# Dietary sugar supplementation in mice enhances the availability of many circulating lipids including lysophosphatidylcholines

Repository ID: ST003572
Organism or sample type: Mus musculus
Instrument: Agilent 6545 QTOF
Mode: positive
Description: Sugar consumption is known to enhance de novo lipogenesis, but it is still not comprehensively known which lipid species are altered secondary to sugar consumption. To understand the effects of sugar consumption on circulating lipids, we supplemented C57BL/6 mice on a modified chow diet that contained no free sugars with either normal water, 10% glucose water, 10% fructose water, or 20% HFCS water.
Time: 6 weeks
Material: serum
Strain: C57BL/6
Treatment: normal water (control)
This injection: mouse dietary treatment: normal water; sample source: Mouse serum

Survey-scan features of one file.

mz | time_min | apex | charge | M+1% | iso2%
934.8 | 24.06 | 1.4e3 | - | - | -
205.2 | 24.06 | 1.4e3 | - | - | -
151.1 | 24.06 | 1.1e3 | - | - | -
159.1 | 24.06 | 9.8e2 | - | - | -
221.2 | 24.06 | 8.8e2 | - | - | -
784.7 | 24.06 | 7.9e2 | 1 | 52 | -
235.2 | 24.06 | 7.6e2 | - | - | -
1065.9 | 24.06 | 5.1e2 | 1 | 85 | -
798.7 | 24.06 | 3.9e2 | - | - | -
740.6 | 24.06 | 3.6e2 | - | - | -
756.7 | 24.06 | 3.5e2 | - | - | -
387.4 | 24.06 | 2.5e2 | - | - | -
201.2 | 24.07 | 1.8e3 | 1 | 21 | -
165.2 | 24.07 | 1.5e3 | - | - | -
163.1 | 24.07 | 1.2e3 | - | - | -
245.2 | 24.07 | 6.5e2 | - | - | -
187.1 | 24.07 | 6.0e2 | - | - | -
150.1 | 24.07 | 5.0e2 | - | - | -
327.3 | 24.07 | 4.1e2 | - | - | -
231.2 | 24.07 | 3.9e2 | - | - | -
179.2 | 24.08 | 1.1e3 | - | - | -
1416.2 | 24.08 | 5.0e2 | 1 | 91 | -
274.3 | 24.08 | 5.0e2 | - | - | -
230.2 | 24.08 | 4.3e2 | - | - | -
864.8 | 24.08 | 1.4e3 | - | - | -
1013.9 | 24.08 | 1.3e3 | 1 | 47 | -
173.1 | 24.08 | 4.5e2 | - | - | -
288.3 | 24.08 | 4.2e2 | - | - | -
677.6 | 24.08 | 3.6e2 | - | - | -
735.5 | 24.09 | 1.6e3 | 1 | 54 | -
216.2 | 24.09 | 5.5e2 | - | - | -
743.6 | 24.09 | 4.3e2 | - | - | -
985.9 | 24.09 | 2.9e2 | - | - | -
954.8 | 24.10 | 1.7e3 | 1 | 67 | 27
1024.9 | 24.10 | 8.7e2 | 1 | 55 | -
487.4 | 24.10 | 5.5e2 | - | - | -
933.8 | 24.11 | 8.2e2 | - | - | -
1004.9 | 24.11 | 6.6e2 | 1 | 67 | -
676.6 | 24.11 | 5.9e2 | - | - | -
716.4 | 24.11 | 4.9e2 | - | - | -
765.6 | 24.11 | 3.4e2 | - | - | -
284.3 | 24.11 | 3.3e2 | - | - | -
978.9 | 24.12 | 1.4e3 | 1 | 78 | -
940.8 | 24.12 | 5.4e2 | 1 | 70 | -
1048.9 | 24.12 | 5.1e2 | 1 | 77 | -
804.6 | 24.12 | 4.7e2 | - | - | -
777.5 | 24.12 | 4.1e2 | - | - | -
952.8 | 24.12 | 1.8e3 | - | - | -
1022.9 | 24.12 | 6.2e2 | 1 | 85 | -
1036.9 | 24.12 | 3.7e2 | - | - | -
915.8 | 24.12 | 3.6e2 | - | - | -
792.6 | 24.12 | 3.2e2 | - | - | -
838.8 | 24.13 | 1.5e3 | 1 | 54 | 24
225.2 | 24.13 | 5.3e2 | - | - | -
908.9 | 24.14 | 1.1e3 | 1 | 64 | -
283.3 | 24.14 | 9.5e2 | - | - | -
256.3 | 24.14 | 9.5e2 | - | - | -
211.2 | 24.14 | 4.0e2 | - | - | -
885.8 | 24.14 | 3.7e2 | - | - | -
788.5 | 24.14 | 3.1e2 | - | - | -
367.3 | 24.15 | 1.1e3 | - | - | -
895.8 | 24.15 | 8.1e2 | 1 | 56 | -
707.6 | 24.15 | 8.1e2 | 1 | 60 | -
858.8 | 24.15 | 5.9e2 | 1 | 73 | -
869.8 | 24.15 | 5.4e2 | - | - | -
515.4 | 24.15 | 5.4e2 | - | - | -
501.4 | 24.16 | 6.6e2 | - | - | -
647.6 | 24.16 | 6.2e2 | 1 | 47 | -
368.3 | 24.16 | 5.3e2 | - | - | -
936.6 | 24.16 | 3.2e2 | - | - | -
1342.1 | 24.17 | 1.3e3 | - | - | -
733.6 | 24.17 | 8.9e2 | - | - | -
734.6 | 24.17 | 7.8e2 | - | - | -
942.8 | 24.17 | 7.0e2 | 1 | 66 | -
711.5 | 24.17 | 9.1e2 | 1 | 61 | -
748.5 | 24.17 | 3.6e2 | - | - | -
980.9 | 24.17 | 3.3e2 | - | - | -
1573.4 | 24.19 | 5.0e2 | 1 | 127 | -
206.2 | 24.20 | 6.0e2 | - | - | -
314.3 | 24.20 | 5.5e2 | - | - | -
395.4 | 24.21 | 5.7e2 | - | - | -
235.2 | 24.22 | 1.6e3 | - | - | -
173.1 | 24.22 | 1.2e3 | - | - | -
255.2 | 24.22 | 8.9e2 | - | - | -
241.2 | 24.22 | 7.7e2 | - | - | -
1044.9 | 24.22 | 5.1e2 | - | - | -
152.2 | 24.22 | 4.9e2 | - | - | -
207.2 | 24.22 | 1.8e3 | - | - | -
159.1 | 24.22 | 1.6e3 | - | - | -
299.3 | 24.22 | 1.3e3 | - | - | -
327.3 | 24.22 | 7.4e2 | - | - | -
1364.2 | 24.22 | 5.0e2 | - | - | -
663.5 | 24.23 | 4.8e2 | - | - | -
286.3 | 24.23 | 4.5e2 | - | - | -
537.5 | 24.23 | 2.9e2 | - | - | -
187.1 | 24.24 | 1.6e3 | - | - | -
271.2 | 24.24 | 1.1e3 | - | - | -
303.2 | 24.24 | 6.2e2 | - | - | -
761.7 | 24.24 | 4.1e2 | - | - | -
285.3 | 24.25 | 1.3e3 | - | - | -
150.1 | 24.25 | 1.1e3 | - | - | -
274.3 | 24.25 | 7.2e2 | - | - | -
222.2 | 24.25 | 5.9e2 | - | - | -
860.8 | 24.26 | 1.6e3 | 1 | 64 | -
260.2 | 24.26 | 1.3e3 | - | - | -
936.8 | 24.26 | 1.2e3 | - | - | -
275.3 | 24.27 | 4.5e2 | - | - | -
1647.5 | 24.27 | 3.8e2 | 1 | 143 | -
886.8 | 24.28 | 1.5e3 | 1 | 61 | 28
1370.2 | 24.28 | 1.1e3 | - | - | -
760.7 | 24.28 | 4.9e2 | - | - | -
1006.9 | 24.29 | 9.3e2 | - | - | -
1029.0 | 24.30 | 6.1e2 | - | - | -
939.8 | 24.30 | 3.4e2 | - | - | -
678.6 | 24.31 | 9.5e2 | - | - | -
283.3 | 24.31 | 6.8e2 | - | - | -
909.8 | 24.32 | 1.7e3 | - | - | -
994.9 | 24.32 | 6.5e2 | 1 | 84 | -
698.6 | 24.32 | 3.5e2 | - | - | -
941.8 | 24.32 | 3.3e2 | - | - | -
883.8 | 24.32 | 8.8e2 | 1 | 58 | -
962.9 | 24.33 | 1.4e3 | 1 | 67 | -
935.8 | 24.33 | 1.3e3 | - | - | -
381.4 | 24.33 | 9.9e2 | - | - | -
1041.0 | 24.33 | 9.6e2 | - | - | -
1007.9 | 24.33 | 8.3e2 | 1 | 37 | -
915.8 | 24.33 | 6.8e2 | 1 | 64 | -
961.8 | 24.33 | 6.6e2 | - | - | -
977.9 | 24.33 | 6.4e2 | - | - | -
731.6 | 24.33 | 4.2e2 | - | - | -
1020.9 | 24.33 | 4.0e2 | - | - | -
1145.0 | 24.33 | 3.8e2 | - | - | -
482.4 | 24.33 | 3.8e2 | - | - | -
478.4 | 24.33 | 3.3e2 | - | - | -
936.9 | 24.34 | 1.6e3 | - | - | -
721.6 | 24.34 | 1.0e3 | 1 | 46 | -
1003.9 | 24.34 | 4.0e2 | - | - | -
942.8 | 24.34 | 3.9e2 | - | - | -
283.3 | 24.35 | 9.4e2 | - | - | -
256.3 | 24.35 | 9.2e2 | - | - | -
1032.9 | 24.35 | 4.8e2 | 1 | 80 | -
848.8 | 24.35 | 4.1e2 | - | - | -
747.6 | 24.36 | 7.4e2 | 1 | 70 | -
983.9 | 24.36 | 4.9e2 | - | - | -
529.4 | 24.37 | 3.9e2 | - | - | -
687.6 | 24.37 | 7.0e2 | - | - | -
688.6 | 24.38 | 6.8e2 | - | - | -
1358.2 | 24.38 | 5.2e2 | 1 | 123 | -
920.9 | 24.38 | 4.0e2 | - | - | -
429.4 | 24.38 | 4.0e2 | - | - | -
731.7 | 24.38 | 3.5e2 | - | - | -
866.8 | 24.39 | 4.7e2 | - | - | -
151.1 | 24.40 | 7.2e2 | - | - | -
1295.1 | 24.40 | 4.0e2 | - | - | -
526.4 | 24.40 | 2.9e2 | - | - | -
687.6 | 24.41 | 1.3e3 | - | - | -
730.7 | 24.41 | 3.3e2 | - | - | -
892.8 | 24.42 | 1.4e3 | 1 | 73 | -
918.9 | 24.42 | 1.5e3 | 1 | 65 | -
305.2 | 24.42 | 1.2e3 | - | - | -
944.9 | 24.42 | 8.8e2 | 1 | 73 | -
924.8 | 24.42 | 4.6e2 | 1 | 82 | -
314.3 | 24.42 | 4.0e2 | - | - | -
991.9 | 24.43 | 8.4e2 | 1 | 82 | -
647.6 | 24.43 | 6.4e2 | - | - | -
367.3 | 24.43 | 5.3e2 | - | - | -
301.3 | 24.43 | 4.9e2 | - | - | -
194.2 | 24.43 | 4.9e2 | - | - | -
1317.2 | 24.43 | 3.6e2 | - | - | -
395.4 | 24.43 | 3.4e2 | - | - | -
205.2 | 24.44 | 1.7e3 | - | - | -
151.1 | 24.44 | 1.5e3 | - | - | -
221.2 | 24.44 | 1.2e3 | - | - | -
159.1 | 24.44 | 1.2e3 | - | - | -
299.3 | 24.44 | 1.1e3 | - | - | -
283.3 | 24.44 | 1.0e3 | - | - | -
241.2 | 24.44 | 4.1e2 | - | - | -
285.3 | 24.45 | 1.2e3 | - | - | -
150.1 | 24.45 | 6.9e2 | - | - | -
255.2 | 24.45 | 6.5e2 | - | - | -
737.7 | 24.45 | 5.6e2 | - | - | -
327.3 | 24.45 | 4.5e2 | - | - | -
391.3 | 24.45 | 4.3e2 | - | - | -
537.5 | 24.45 | 4.3e2 | - | - | -
261.3 | 24.46 | 1.3e3 | 1 | 26 | -
207.2 | 24.46 | 1.2e3 | - | - | -
187.1 | 24.46 | 8.1e2 | - | - | -
1315.2 | 24.46 | 7.9e2 | 1 | 105 | -
271.2 | 24.46 | 7.4e2 | - | - | -
216.2 | 24.46 | 7.3e2 | - | - | -
173.1 | 24.46 | 6.8e2 | - | - | -
206.2 | 24.46 | 4.5e2 | - | - | -
736.7 | 24.46 | 4.1e2 | - | - | -
245.2 | 24.46 | 1.5e3 | - | - | -
313.3 | 24.46 | 1.4e3 | - | - | -
235.2 | 24.46 | 1.1e3 | - | - | -
387.4 | 24.46 | 1.1e3 | - | - | -
204.2 | 24.46 | 6.2e2 | - | - | -
836.8 | 24.47 | 1.7e3 | 1 | 71 | -
231.2 | 24.47 | 5.9e2 | - | - | -
